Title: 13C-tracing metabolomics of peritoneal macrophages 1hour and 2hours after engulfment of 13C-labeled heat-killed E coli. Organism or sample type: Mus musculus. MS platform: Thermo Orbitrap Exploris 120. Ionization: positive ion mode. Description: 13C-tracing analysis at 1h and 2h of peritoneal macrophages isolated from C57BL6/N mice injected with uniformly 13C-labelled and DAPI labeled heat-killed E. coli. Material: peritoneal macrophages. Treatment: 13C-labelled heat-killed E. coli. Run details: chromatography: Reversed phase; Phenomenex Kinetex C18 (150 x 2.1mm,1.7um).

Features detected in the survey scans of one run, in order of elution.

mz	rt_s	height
640.195	186	7.5e4
249.182	186	4.3e4
140.082	186	4.2e5
122.071	186	3.9e5
113.107	186	2.1e5
641.196	187	4.1e4
774.594	188	4.2e4
128.118	188	9.4e5
808.578	189	2.3e5
730.568	189	7.8e4
205.145	189	4.1e4
812.519	189	3.9e4
782.570	189	1.1e6
371.163	189	1.3e5
86.079	189	8.9e4
87.092	189	7.9e5
686.542	189	1.1e5
705.590	189	6.5e4
711.505	189	4.0e4
123.079	190	3.5e5
457.287	190	4.5e4
110.522	190	5.8e4
689.493	190	4.3e4
531.258	190	4.3e4
642.515	191	1.2e5
667.479	191	7.0e4
220.119	191	4.3e4
647.944	191	5.6e4
645.466	191	9.0e4
628.195	192	4.5e5
598.489	192	1.7e5
633.151	192	1.5e5
603.445	192	4.0e4
99.092	192	2.1e5
175.098	192	1.4e5
623.453	192	1.2e5
554.463	193	1.6e5
585.362	193	5.7e4
625.931	193	5.2e4
559.418	193	5.1e4
168.150	193	4.2e4
180.149	193	4.1e4
214.109	193	3.9e4
611.185	193	4.0e5
204.088	193	4.6e4
471.105	193	2.8e5
172.115	193	2.7e5
601.440	193	1.2e5
603.918	193	6.1e4
810.682	193	6.0e4
614.180	193	4.7e4
510.437	194	1.9e5
112.520	194	1.0e5
515.392	194	8.3e4
610.184	194	7.9e5
832.664	194	1.0e5
613.182	194	9.2e4
581.904	194	8.1e4
100.063	194	4.9e4
466.410	194	1.8e5
579.427	194	1.3e5
175.098	194	1.2e5
471.366	195	1.1e5
124.051	195	4.6e4
193.108	195	4.5e4
127.123	195	3.9e4
612.181	195	2.7e5
422.384	195	1.4e5
427.339	195	1.2e5
833.671	195	5.1e4
559.891	195	7.1e4
557.414	196	1.5e5
216.125	196	5.4e4
535.400	197	2.0e5
378.358	197	1.0e5
537.878	197	7.9e4
384.329	197	6.3e4
207.160	197	4.4e4
383.313	197	9.5e4
284.295	197	1.7e5
515.865	198	1.1e5
216.124	198	4.6e4
158.964	198	5.2e5
513.387	198	1.4e5
243.135	198	4.4e4
232.156	198	3.9e4
112.520	199	1.0e5
491.374	199	1.4e5
493.852	199	7.7e4
216.125	199	6.0e4
310.310	199	4.9e4
214.109	200	4.7e4
197.103	200	4.2e4
123.079	200	4.3e5
469.361	200	7.5e4
471.839	200	6.0e4
90.977	201	8.9e5
109.023	201	4.2e4
542.121	201	2.0e5
557.095	201	9.8e4
